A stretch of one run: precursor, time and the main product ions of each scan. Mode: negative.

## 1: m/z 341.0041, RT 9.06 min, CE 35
S (> 50 %) at m/z 216.9883.
M (15–50 %) at m/z 92.9952, 102.9330, 116.9951, 166.9920, 236.9948.
W (≤ 15 %) at m/z 68.9953, 118.8941, 128.9958, 132.9900, 170.9866, 204.9891, 232.9833, 252.9885.

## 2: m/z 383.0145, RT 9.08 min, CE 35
S (> 50 %) at m/z 178.9920, 190.9919, 210.9979, 218.9866, 228.9886, 238.9928, 258.9991.
M (15–50 %) at m/z 92.9952, 108.9900, 116.9951, 140.9952, 256.9831, 279.0051, 282.9988.

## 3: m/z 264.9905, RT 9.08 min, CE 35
S (> 50 %) at m/z 68.9953, 96.9596, 112.9849, 128.9950, 178.9916, 216.9883.
M (15–50 %) at m/z 92.9953, 99.9254, 116.9281, 116.9951, 140.9953, 176.9956, 244.9835, 264.9890.

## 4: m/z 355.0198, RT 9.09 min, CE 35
S (> 50 %) at m/z 190.9918, 210.9978, 231.0040.
M (15–50 %) at m/z 68.9953, 92.9953, 108.9901, 116.9952, 140.9952, 154.9918, 178.9919, 204.9885, 228.9886, 251.0103, 266.9852.

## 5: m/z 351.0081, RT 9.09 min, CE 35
S (> 50 %) at m/z 178.9917, 206.9865, 216.9882, 226.9928.
M (15–50 %) at m/z 92.9952, 116.9951, 128.9956, 140.9952, 154.9919, 166.9919, 194.9866, 198.9979, 214.9925, 246.9989.

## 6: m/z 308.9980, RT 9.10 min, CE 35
S (> 50 %) at m/z 204.9884.
M (15–50 %) at m/z 154.9918, 224.9947.
W (≤ 15 %) at m/z 68.9955, 92.9953, 99.0082, 108.9899, 116.9951, 152.0835, 180.9896, 200.9959, 209.1537, 240.9887, 268.9835.

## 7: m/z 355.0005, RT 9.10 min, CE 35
S (> 50 %) at m/z 190.9918, 210.9978, 231.0040.
M (15–50 %) at m/z 92.9952, 108.9901, 116.9952, 140.9953, 154.9919, 178.9919, 204.9888, 228.9886, 251.0103, 266.9853, 294.9800.

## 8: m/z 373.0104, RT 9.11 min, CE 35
S (> 50 %) at m/z 228.9885, 248.9947.
M (15–50 %) at m/z 68.9953, 83.9304, 92.9952, 112.9850, 128.9959, 154.9919, 178.9918, 206.9868, 216.9884, 244.9835, 266.9850, 269.0007.

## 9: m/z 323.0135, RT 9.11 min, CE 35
S (> 50 %) at m/z 92.9952, 116.9951, 178.9918, 198.9980, 216.9883, 282.9798.
M (15–50 %) at m/z 102.9331, 146.9605, 166.9918, 174.9552, 214.9922, 219.0042, 254.9854, 262.9929.

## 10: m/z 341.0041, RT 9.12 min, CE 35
S (> 50 %) at m/z 216.9889.
M (15–50 %) at m/z 92.9953, 102.9331, 116.9954, 236.9954.
W (≤ 15 %) at m/z 68.9954, 108.9903, 112.9851, 128.9959, 132.9902, 166.9921, 204.9893, 252.9893, 280.9840.

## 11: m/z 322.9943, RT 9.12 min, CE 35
S (> 50 %) at m/z 92.9952, 116.9951, 178.9918, 198.9980, 216.9884.
M (15–50 %) at m/z 68.9953, 146.9603, 154.9920, 166.9920, 192.9892, 219.0043, 242.9868, 262.9929, 282.9800.

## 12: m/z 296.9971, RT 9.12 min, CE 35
S (> 50 %) at m/z 68.9953, 112.9850, 116.9952, 140.9951, 228.9885, 256.9832.
M (15–50 %) at m/z 92.9953, 132.9900, 178.9922, 183.0117, 190.9924, 248.9948, 276.9892, 296.9958.

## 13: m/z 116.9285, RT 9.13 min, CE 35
S (> 50 %) at m/z 99.9252, 116.9279.

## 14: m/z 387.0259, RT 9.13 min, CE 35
S (> 50 %) at m/z 202.9918, 222.9979, 243.0041.
M (15–50 %) at m/z 68.9953, 92.9952, 112.9850, 116.9953, 136.8938, 216.9884, 240.9882, 263.0102, 306.9800.
W (≤ 15 %) at m/z 266.9872, 278.9848.

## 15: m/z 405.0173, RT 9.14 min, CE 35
S (> 50 %) at m/z 240.9886, 260.9944.
M (15–50 %) at m/z 68.9953, 92.9952, 108.9901, 112.9849, 128.9960, 170.9867, 204.9886, 210.9979, 228.9890, 254.9855, 281.0011, 304.9841.

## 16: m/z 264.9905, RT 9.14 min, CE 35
S (> 50 %) at m/z 68.9953, 178.9919, 216.9883, 244.9830.
M (15–50 %) at m/z 96.9596, 99.9253, 108.9902, 112.9849, 116.9278, 116.9952, 118.9933, 128.9951, 176.9958, 264.9900.

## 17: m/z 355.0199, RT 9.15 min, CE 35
S (> 50 %) at m/z 190.9917, 210.9978, 231.0040.
M (15–50 %) at m/z 68.9953, 92.9953, 108.9901, 112.9849, 116.9952, 140.9950, 154.9918, 178.9918, 228.9884, 251.0104, 266.9852.

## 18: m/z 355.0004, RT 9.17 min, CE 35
S (> 50 %) at m/z 190.9917, 210.9978, 231.0041.
M (15–50 %) at m/z 92.9953, 108.9900, 112.9850, 140.9951, 154.9919, 204.9887, 216.9885, 228.9883, 251.0103, 266.9852, 294.9805.

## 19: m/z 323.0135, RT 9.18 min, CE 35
S (> 50 %) at m/z 78.9586.
M (15–50 %) at m/z 92.9952, 96.9690, 178.9918, 198.9978, 216.9883, 219.0041.
W (≤ 15 %) at m/z 116.9951, 128.9956, 146.9606, 154.9918, 166.9916, 174.9553, 214.9918.

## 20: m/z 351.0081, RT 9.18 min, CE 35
S (> 50 %) at m/z 140.9951, 178.9917, 206.9865, 226.9927.
M (15–50 %) at m/z 108.9901, 116.9951, 128.9954, 154.9919, 166.9916, 198.9979, 202.9918, 216.9883, 244.9835, 246.9986.

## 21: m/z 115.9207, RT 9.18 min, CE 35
S (> 50 %) at m/z 99.9252, 115.9201.
W (≤ 15 %) at m/z 41.9981, 83.9303.

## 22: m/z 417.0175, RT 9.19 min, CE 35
S (> 50 %) at m/z 92.9952, 112.9850, 116.9952, 152.9960, 170.9868, 228.9885, 240.9885, 250.9928, 252.9886, 268.9830, 270.9984, 272.9947, 288.9892.
M (15–50 %) at m/z 296.9782.

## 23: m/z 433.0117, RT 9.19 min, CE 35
S (> 50 %) at m/z 152.9951.
M (15–50 %) at m/z 78.9585, 112.9849, 240.9885, 268.9829, 288.9896.
W (≤ 15 %) at m/z 68.9953, 94.9943, 216.9885, 228.9886, 229.0072, 249.0137, 256.9835, 278.9849.

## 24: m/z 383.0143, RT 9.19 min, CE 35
S (> 50 %) at m/z 190.9919, 210.9980, 218.9866, 228.9884, 238.9927, 258.9989.
M (15–50 %) at m/z 68.9953, 108.9901, 116.9951, 178.9919, 214.9916, 234.9980, 256.9832, 282.9990.

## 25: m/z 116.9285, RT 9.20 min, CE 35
S (> 50 %) at m/z 99.9252, 116.9279.

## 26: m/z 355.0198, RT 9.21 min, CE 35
S (> 50 %) at m/z 190.9918, 210.9978, 231.0041.
M (15–50 %) at m/z 92.9952, 116.9952, 140.9952, 154.9918, 178.9917, 186.9982, 216.9885, 228.9884, 251.0102, 266.9852, 294.9804.

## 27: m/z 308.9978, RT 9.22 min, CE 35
S (> 50 %) at m/z 204.9884.
M (15–50 %) at m/z 154.9918, 224.9947.
W (≤ 15 %) at m/z 68.9954, 92.9952, 96.9595, 108.9899, 116.9951, 132.9901, 152.0841, 152.9954, 200.9966, 240.9887, 268.9827.

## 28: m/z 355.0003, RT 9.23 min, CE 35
S (> 50 %) at m/z 190.9917, 210.9978, 228.9885, 231.0039.
M (15–50 %) at m/z 92.9952, 108.9901, 116.9951, 154.9918, 178.9917, 204.9885, 216.9882, 251.0101, 266.9849, 294.9800.

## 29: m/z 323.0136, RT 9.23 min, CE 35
S (> 50 %) at m/z 78.9585.
M (15–50 %) at m/z 96.9690, 178.9917, 198.9978.
W (≤ 15 %) at m/z 92.9952, 102.9329, 116.9951, 146.9603, 154.9919, 174.9552, 216.9882, 219.0041, 254.9852, 282.9801.

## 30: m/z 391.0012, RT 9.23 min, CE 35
S (> 50 %) at m/z 92.9951, 112.9849, 116.9951, 154.9919, 216.9883, 266.9853.
M (15–50 %) at m/z 68.9953, 108.9900, 142.9919, 146.9868, 174.9552, 182.9865, 186.9983, 244.9833.

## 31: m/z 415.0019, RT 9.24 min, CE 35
S (> 50 %) at m/z 112.9850, 222.9980, 240.9884, 250.9926, 270.9989.
M (15–50 %) at m/z 68.9953, 178.9920, 202.9919, 218.9865, 238.9928, 268.9831, 290.9851, 291.0050, 306.9800.

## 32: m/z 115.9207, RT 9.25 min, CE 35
S (> 50 %) at m/z 99.9252.
M (15–50 %) at m/z 115.9200.
W (≤ 15 %) at m/z 41.9981.

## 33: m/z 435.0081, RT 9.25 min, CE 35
S (> 50 %) at m/z 152.9953, 240.9885.
M (15–50 %) at m/z 68.9953, 92.9952, 112.9850, 170.9866, 216.9886, 218.9866, 238.9927, 250.9929, 268.9831, 288.9898, 290.9853, 306.9799.

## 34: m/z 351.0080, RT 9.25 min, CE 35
S (> 50 %) at m/z 140.9951, 178.9918, 206.9864, 226.9928, 246.9988.
M (15–50 %) at m/z 92.9952, 108.9900, 116.9951, 166.9918, 194.9863, 198.9979, 204.9885, 216.9883, 244.9836.

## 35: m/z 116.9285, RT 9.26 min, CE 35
S (> 50 %) at m/z 99.9252, 116.9279.

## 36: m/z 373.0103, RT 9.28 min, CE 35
S (> 50 %) at m/z 228.9890, 248.9953.
M (15–50 %) at m/z 108.9902, 178.9921, 216.9889, 264.9890, 266.9859, 269.0019.
W (≤ 15 %) at m/z 83.9304, 92.9954, 112.9850, 116.9953, 146.9870, 192.9891.

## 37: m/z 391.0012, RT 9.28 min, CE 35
S (> 50 %) at m/z 92.9952, 116.9951, 170.9866, 216.9882, 266.9851.
M (15–50 %) at m/z 68.9953, 112.9849, 128.9960, 146.9605, 146.9866, 154.9919, 174.9553, 178.9918, 244.9833.

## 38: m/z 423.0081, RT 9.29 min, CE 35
S (> 50 %) at m/z 92.9952, 112.9849, 228.9887, 278.9853.
M (15–50 %) at m/z 68.9953, 108.9901, 130.9919, 186.9980, 234.9985, 246.9983, 256.9832, 266.9855, 276.9886, 298.9919.

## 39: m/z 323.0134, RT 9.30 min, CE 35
S (> 50 %) at m/z 78.9586, 178.9918.
M (15–50 %) at m/z 92.9952, 96.9691, 102.9329, 116.9951, 146.9605, 174.9551, 198.9980, 216.9885, 219.0040, 282.9801.
W (≤ 15 %) at m/z 166.9917, 282.9987.

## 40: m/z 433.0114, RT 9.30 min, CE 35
S (> 50 %) at m/z 152.9951.
M (15–50 %) at m/z 78.9586, 229.0076, 240.9885, 249.0134, 268.9831, 288.9893.
W (≤ 15 %) at m/z 68.9953, 94.9944, 112.9849, 228.9887, 256.9832, 264.9888, 266.9855.

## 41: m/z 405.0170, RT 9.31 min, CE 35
S (> 50 %) at m/z 240.9885, 260.9946.
M (15–50 %) at m/z 92.9952, 108.9899, 112.9849, 116.9950, 170.9866, 182.9867, 238.9927, 256.9831, 276.9884, 278.9847, 281.0004, 324.9894.

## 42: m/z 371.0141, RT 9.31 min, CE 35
S (> 50 %) at m/z 96.9596.
M (15–50 %) at m/z 92.9952, 116.9953, 128.9960, 146.9869, 152.9961, 166.9918, 178.9918, 206.9866, 214.9922, 216.9883, 226.9929, 244.9835, 266.9852.

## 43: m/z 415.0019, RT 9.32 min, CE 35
S (> 50 %) at m/z 222.9982, 240.9886, 250.9927, 270.9985.
M (15–50 %) at m/z 68.9953, 92.9952, 108.9900, 112.9850, 202.9916, 238.9925, 246.9984, 268.9831, 290.9856, 291.0050.

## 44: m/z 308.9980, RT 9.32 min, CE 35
S (> 50 %) at m/z 204.9884.
M (15–50 %) at m/z 224.9948.
W (≤ 15 %) at m/z 92.9953, 96.9594, 116.9954, 132.9901, 154.9914, 200.9964, 202.9920, 228.9885, 240.9882, 248.9952, 268.9840, 288.9902.

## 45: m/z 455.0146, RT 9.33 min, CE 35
S (> 50 %) at m/z 68.9953, 112.9850, 290.9854.
M (15–50 %) at m/z 92.9952, 144.9908, 146.9868, 152.9956, 170.9868, 190.9927, 238.9922, 240.9886, 268.9828, 278.9861, 310.9925.

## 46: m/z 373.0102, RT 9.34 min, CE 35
S (> 50 %) at m/z 228.9890, 248.9953.
M (15–50 %) at m/z 83.9305, 178.9920, 216.9889, 264.9892, 266.9858, 269.0014.
W (≤ 15 %) at m/z 68.9953, 92.9953, 108.9901, 112.9852, 116.9954, 292.9842.

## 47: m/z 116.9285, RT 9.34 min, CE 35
S (> 50 %) at m/z 99.9252, 116.9279.

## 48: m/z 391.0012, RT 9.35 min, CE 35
S (> 50 %) at m/z 174.9552, 216.9885, 266.9855.
M (15–50 %) at m/z 68.9953, 92.9952, 116.9952, 128.9959, 170.9866, 178.9919, 244.9834, 262.9922, 264.9885, 302.9857, 350.9868.

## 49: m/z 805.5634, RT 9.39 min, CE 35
S (> 50 %) at m/z 391.2838.
M (15–50 %) at m/z 805.5582.
W (≤ 15 %) at m/z 255.2318, 281.2471, 282.2506, 395.2551, 413.2664.

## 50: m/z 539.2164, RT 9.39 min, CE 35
S (> 50 %) at m/z 102.9329.
M (15–50 %) at m/z 130.9390, 493.2097.
W (≤ 15 %) at m/z 68.9953, 86.9493, 94.9944, 112.9849, 116.9279, 391.2844, 399.1833, 445.1889, 447.2047, 466.2129, 539.2155.

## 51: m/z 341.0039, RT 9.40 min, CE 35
S (> 50 %) at m/z 216.9883, 236.9946.
M (15–50 %) at m/z 92.9952, 102.9329, 252.9884.
W (≤ 15 %) at m/z 68.9954, 103.9308, 146.9227, 166.9920, 204.9884, 214.9920, 254.9849, 257.0012, 300.9897.

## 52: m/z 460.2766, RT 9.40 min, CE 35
S (> 50 %) at m/z 392.2878.
M (15–50 %) at m/z 460.2755.
W (≤ 15 %) at m/z 68.9954, 112.9851, 240.9888, 257.0027, 268.9835, 277.0084, 312.9897, 391.2847, 393.2908.

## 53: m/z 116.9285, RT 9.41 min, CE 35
S (> 50 %) at m/z 99.9252, 116.9279.

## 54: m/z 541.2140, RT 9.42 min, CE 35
S (> 50 %) at m/z 255.2324, 256.2358.
M (15–50 %) at m/z 104.9285.
W (≤ 15 %) at m/z 78.9586, 112.9850, 116.9280, 224.0689, 336.9904, 356.9965, 392.2879, 480.3098, 481.3134, 495.2076, 541.2155.

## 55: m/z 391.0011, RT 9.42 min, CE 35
S (> 50 %) at m/z 216.9884, 266.9854.
M (15–50 %) at m/z 82.0735, 92.9953, 130.9919, 142.9920, 146.9608, 146.9869, 178.9918, 228.8612.

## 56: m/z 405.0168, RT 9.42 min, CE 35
S (> 50 %) at m/z 240.9884, 260.9943.
M (15–50 %) at m/z 276.9881, 278.9851, 281.0005.
W (≤ 15 %) at m/z 68.9952, 112.9849, 116.9277, 146.9866, 204.9884, 216.9893, 228.9885, 301.0074, 324.9903.

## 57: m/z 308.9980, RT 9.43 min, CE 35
S (> 50 %) at m/z 204.9884.
M (15–50 %) at m/z 224.9944.
W (≤ 15 %) at m/z 68.9954, 92.9952, 96.9598, 108.9905, 116.9954, 130.9916, 154.9920, 202.9918, 228.9896, 240.9885, 268.9836, 288.9897.

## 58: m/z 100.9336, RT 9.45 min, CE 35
S (> 50 %) at m/z 83.9303, 100.9330.
W (≤ 15 %) at m/z 41.0029, 57.0341, 57.0670, 59.9182, 79.9165.

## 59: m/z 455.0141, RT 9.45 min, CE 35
S (> 50 %) at m/z 112.9850, 240.9885, 290.9853.
M (15–50 %) at m/z 68.9953, 92.9953, 108.9900, 146.9868, 152.9956, 170.9866, 216.9887, 268.9828, 288.9888, 310.9917, 330.9973.

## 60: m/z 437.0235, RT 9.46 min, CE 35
S (> 50 %) at m/z 391.2845.
M (15–50 %) at m/z 252.9887, 272.9946, 290.9854, 293.0014.
W (≤ 15 %) at m/z 68.9953, 92.9952, 112.9850, 216.9889, 240.9884, 266.9857, 288.9886, 313.0075, 328.9823.

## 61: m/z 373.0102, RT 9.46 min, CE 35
S (> 50 %) at m/z 228.9889, 248.9954.
M (15–50 %) at m/z 83.9305, 266.9860, 269.0016.
W (≤ 15 %) at m/z 68.9953, 108.9902, 154.9921, 178.9921, 192.9890, 204.9887, 216.9887, 264.9891, 312.9900.

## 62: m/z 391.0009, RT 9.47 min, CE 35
S (> 50 %) at m/z 216.9886, 266.9851, 345.2791.
M (15–50 %) at m/z 68.9953, 92.9952, 116.9952, 146.9608, 174.9554, 178.9919, 262.9920, 264.9887, 286.9915, 302.9855, 327.2690.

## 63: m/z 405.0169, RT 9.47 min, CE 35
S (> 50 %) at m/z 240.9883, 260.9944.
M (15–50 %) at m/z 68.9953, 204.9883, 276.9893, 278.9849, 281.0006.
W (≤ 15 %) at m/z 92.9952, 112.9850, 146.9868, 228.9883, 304.9837, 316.9821, 344.9959.

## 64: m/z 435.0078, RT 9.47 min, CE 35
S (> 50 %) at m/z 152.9953, 290.9852.
M (15–50 %) at m/z 68.9953, 78.9586, 94.9942, 108.9900, 112.9850, 154.9918, 170.9868, 216.9884, 240.9885, 268.9833, 278.9851, 328.9825.

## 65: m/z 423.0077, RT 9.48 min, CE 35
S (> 50 %) at m/z 278.9849, 298.9919.
M (15–50 %) at m/z 68.9953, 92.9953, 112.9850, 116.9952, 146.9868, 170.9869, 228.9887, 248.9948, 256.9836, 266.9855, 276.9890, 314.9862.

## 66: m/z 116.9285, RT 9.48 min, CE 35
S (> 50 %) at m/z 99.9252, 116.9279.

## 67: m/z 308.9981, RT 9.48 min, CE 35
S (> 50 %) at m/z 204.9884.
M (15–50 %) at m/z 224.9949.
W (≤ 15 %) at m/z 68.9954, 92.9953, 96.9598, 108.9903, 132.9900, 154.9919, 202.9915, 228.9893, 240.9882, 247.2056, 268.9836, 291.1954.

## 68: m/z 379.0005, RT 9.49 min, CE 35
S (> 50 %) at m/z 78.9585.
W (≤ 15 %) at m/z 68.9953, 96.9595, 112.9850, 178.9919, 206.9865, 215.0120, 250.9922, 252.9880, 278.9870, 290.9851, 311.1675, 318.9796, 338.9855.

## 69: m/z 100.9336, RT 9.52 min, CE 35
S (> 50 %) at m/z 83.9304, 100.9330.
W (≤ 15 %) at m/z 41.0029, 57.0341.

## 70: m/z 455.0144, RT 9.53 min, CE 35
S (> 50 %) at m/z 290.9850.
M (15–50 %) at m/z 68.9953, 92.9952, 108.9900, 112.9849, 146.9869, 216.9885, 240.9885, 266.9856, 278.9851, 310.9916, 326.9857, 328.9821, 330.9977.

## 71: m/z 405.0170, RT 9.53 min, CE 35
S (> 50 %) at m/z 240.9884, 260.9944.
M (15–50 %) at m/z 278.9849, 281.0007, 324.9899.
W (≤ 15 %) at m/z 68.9952, 92.9952, 116.9952, 204.9884, 228.9887, 276.9883, 296.9948, 304.9831, 316.9822.

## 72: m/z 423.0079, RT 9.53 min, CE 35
S (> 50 %) at m/z 278.9846, 298.9917.
M (15–50 %) at m/z 68.9952, 92.9952, 112.9849, 170.9868, 175.8612, 228.9886, 250.9927, 256.9838, 266.9851, 274.9925, 314.9851, 342.9798.

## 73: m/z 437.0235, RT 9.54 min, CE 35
S (> 50 %) at m/z 252.9883, 272.9944, 293.0009, 391.2838.
M (15–50 %) at m/z 68.9953, 92.9952, 112.9849, 216.9884, 240.9885, 266.9846, 288.9889, 290.9854, 313.0080, 356.9768.

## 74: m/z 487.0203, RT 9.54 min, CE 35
S (> 50 %) at m/z 68.9953, 112.9850, 290.9855, 302.9852, 322.9916.
M (15–50 %) at m/z 116.9279, 146.9870, 170.9870, 204.9886, 222.9987, 266.9853, 278.9857, 342.9974, 366.9803.

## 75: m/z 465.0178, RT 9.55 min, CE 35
S (> 50 %) at m/z 78.9585, 102.9329, 112.9849, 252.9885, 261.0136, 272.9947, 280.9831, 288.9886, 290.9854, 300.9895, 318.9799, 320.9956.
M (15–50 %) at m/z 118.9920, 240.9886.

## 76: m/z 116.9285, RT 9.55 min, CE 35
S (> 50 %) at m/z 99.9252, 116.9279.

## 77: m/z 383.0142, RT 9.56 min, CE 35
S (> 50 %) at m/z 190.9917, 218.9864, 238.9927, 258.9988.
M (15–50 %) at m/z 92.9953, 108.9902, 116.9953, 173.0014, 210.9981, 228.9887, 231.0042, 256.9831, 279.0046, 302.9859.

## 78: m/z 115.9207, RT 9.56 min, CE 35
S (> 50 %) at m/z 99.9252, 115.9201.
W (≤ 15 %) at m/z 83.9304.

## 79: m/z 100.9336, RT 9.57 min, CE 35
S (> 50 %) at m/z 83.9304, 100.9330.
W (≤ 15 %) at m/z 57.0341.

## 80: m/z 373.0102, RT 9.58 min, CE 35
S (> 50 %) at m/z 228.9889, 248.9952.
M (15–50 %) at m/z 83.9304, 269.0012.
W (≤ 15 %) at m/z 68.9954, 84.9305, 96.9596, 98.9554, 178.9920, 216.9890, 264.9890, 266.9857, 292.9846, 332.9960.

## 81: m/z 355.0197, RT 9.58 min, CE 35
S (> 50 %) at m/z 190.9918, 210.9978, 231.0040.
M (15–50 %) at m/z 92.9952, 99.9251, 108.9901, 174.8630, 175.8610, 204.9884, 228.9886, 251.0106, 266.9854.
W (≤ 15 %) at m/z 68.9953, 116.9953.

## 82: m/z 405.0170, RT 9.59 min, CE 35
S (> 50 %) at m/z 240.9884, 260.9944.
M (15–50 %) at m/z 278.9848, 281.0003.
W (≤ 15 %) at m/z 68.9953, 92.9952, 112.9849, 116.9954, 231.0038, 238.9924, 276.9891, 296.9949, 301.0076, 324.9893.

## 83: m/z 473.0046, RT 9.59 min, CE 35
S (> 50 %) at m/z 92.9952, 96.9596, 112.9850, 144.9907, 146.9866, 170.9867, 182.9866, 192.9887, 264.9890, 269.0016, 277.2150, 278.9849, 306.9806, 328.9822.

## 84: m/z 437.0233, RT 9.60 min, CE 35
S (> 50 %) at m/z 252.9883, 272.9943.
M (15–50 %) at m/z 68.9953, 112.9849, 146.9868, 152.9954, 216.9884, 240.9891, 266.9854, 288.9889, 290.9849, 293.0009, 356.9758, 391.2844.

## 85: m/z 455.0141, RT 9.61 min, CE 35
S (> 50 %) at m/z 290.9852.
M (15–50 %) at m/z 92.9952, 108.9900, 112.9849, 116.9279, 146.9867, 216.9887, 238.9927, 240.9890, 310.9920, 326.9849, 328.9823, 330.9985, 354.9798.

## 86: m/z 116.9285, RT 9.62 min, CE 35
S (> 50 %) at m/z 99.9252, 116.9279.

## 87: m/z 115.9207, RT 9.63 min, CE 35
S (> 50 %) at m/z 99.9252.
M (15–50 %) at m/z 115.9201.
W (≤ 15 %) at m/z 83.9304.

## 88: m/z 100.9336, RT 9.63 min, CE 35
S (> 50 %) at m/z 83.9304, 100.9330.
W (≤ 15 %) at m/z 41.0029, 57.0341.

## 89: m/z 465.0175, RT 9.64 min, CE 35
S (> 50 %) at m/z 68.9953, 252.9885, 272.9948, 280.9830, 290.9849, 300.9894, 320.9956.
M (15–50 %) at m/z 78.9586, 102.9331, 112.9849, 241.0077, 261.0139, 281.0194, 341.0017.

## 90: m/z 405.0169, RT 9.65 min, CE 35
S (> 50 %) at m/z 240.9884, 260.9945, 281.0006.
M (15–50 %) at m/z 278.9850.
W (≤ 15 %) at m/z 68.9954, 92.9952, 112.9850, 116.9279, 146.9868, 204.9886, 276.9885, 296.9953, 301.0074, 364.9827.

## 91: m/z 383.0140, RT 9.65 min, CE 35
S (> 50 %) at m/z 96.9595, 190.9918, 210.9978, 218.9865, 238.9928, 258.9991.
M (15–50 %) at m/z 92.9953, 108.9901, 116.9952, 140.9956, 231.0042, 279.0051, 302.9863, 322.9923.

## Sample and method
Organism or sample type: Homo sapiens
Mass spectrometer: Thermo Orbitrap Fusion Lumos Tribrid
This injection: treatment: CD19 CAR T cell therapy; material: bone marrow serum; clinical group: leukemia, long-term responder to CD19 CAR T therapy; time: day 28 after CAR T infusion; method: reversed-phase negative; sample source: Bone marrow serum
Dataset: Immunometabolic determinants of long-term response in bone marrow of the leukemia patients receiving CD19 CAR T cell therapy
